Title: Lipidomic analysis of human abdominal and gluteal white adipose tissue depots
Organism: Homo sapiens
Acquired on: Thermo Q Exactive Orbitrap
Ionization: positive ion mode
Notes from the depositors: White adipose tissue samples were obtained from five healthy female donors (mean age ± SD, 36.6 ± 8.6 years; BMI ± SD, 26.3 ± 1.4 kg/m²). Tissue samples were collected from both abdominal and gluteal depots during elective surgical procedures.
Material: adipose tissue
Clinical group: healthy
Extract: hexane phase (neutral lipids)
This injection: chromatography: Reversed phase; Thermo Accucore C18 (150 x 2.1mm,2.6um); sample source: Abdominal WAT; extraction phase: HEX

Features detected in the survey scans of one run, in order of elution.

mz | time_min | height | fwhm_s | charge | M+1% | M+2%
772.275 | 25.22 | 1.5e5 | 439 | - | - | -
702.538 | 25.22 | 1.2e5 | 35 | - | - | -
969.826 | 25.26 | 4.4e5 | 19 | 1 | 68 | -
593.586 | 25.26 | 2.0e5 | 11 | - | - | -
337.274 | 25.26 | 1.4e5 | 413 | - | - | -
424.203 | 25.31 | 1.1e5 | 24 | - | - | -
920.863 | 25.36 | 1.3e6 | 19 | 1 | 68 | -
925.816 | 25.36 | 3.4e5 | 22 | - | - | -
626.846 | 25.36 | 1.3e5 | 103 | - | - | -
937.821 | 25.36 | 1.2e5 | 19 | - | - | -
597.441 | 25.36 | 1.1e5 | 32 | - | - | -
1017.956 | 25.40 | 1.3e6 | 19 | 1 | 30 | -
1061.868 | 25.40 | 5.3e5 | 16 | 1 | 68 | -
1133.043 | 25.40 | 4.2e5 | 22 | 1 | 78 | 43
277.129 | 25.40 | 2.3e5 | 522 | - | - | -
1137.996 | 25.40 | 1.9e5 | 24 | - | - | -
488.359 | 25.40 | 1.4e5 | 38 | - | - | -
312.363 | 25.45 | 5.8e5 | 595 | - | - | -
1028.957 | 25.45 | 5.7e5 | 19 | 1 | 75 | 49
689.645 | 25.45 | 2.4e5 | 16 | - | - | -
932.903 | 25.45 | 2.2e5 | 16 | - | - | -
1036.877 | 25.45 | 2.1e5 | 11 | - | - | -
425.135 | 25.45 | 1.8e5 | 165 | - | - | -
681.485 | 25.45 | 1.4e5 | 455 | - | - | -
935.808 | 25.45 | 1.4e5 | 253 | - | - | -
431.917 | 25.45 | 1.3e5 | 14 | - | - | -
516.427 | 25.49 | 9.6e5 | 588 | - | - | -
977.886 | 25.49 | 8.3e5 | 16 | 1 | 75 | -
638.573 | 25.49 | 7.3e5 | 590 | - | - | -
357.148 | 25.49 | 4.1e5 | 232 | - | - | -
877.730 | 25.49 | 3.7e5 | 423 | - | - | -
384.208 | 25.49 | 2.6e5 | 176 | - | - | -
998.945 | 25.49 | 2.1e5 | 11 | - | - | -
267.232 | 25.49 | 1.4e5 | 441 | - | - | -
385.179 | 25.49 | 1.3e5 | 192 | - | - | -
601.523 | 25.49 | 1.3e5 | 452 | - | - | -
314.277 | 25.49 | 1.2e5 | 24 | - | - | -
871.809 | 25.54 | 1.2e6 | 13 | 1 | 57 | -
949.857 | 25.54 | 4.4e5 | 19 | 1 | 56 | -
647.385 | 25.54 | 1.5e5 | 431 | - | - | -
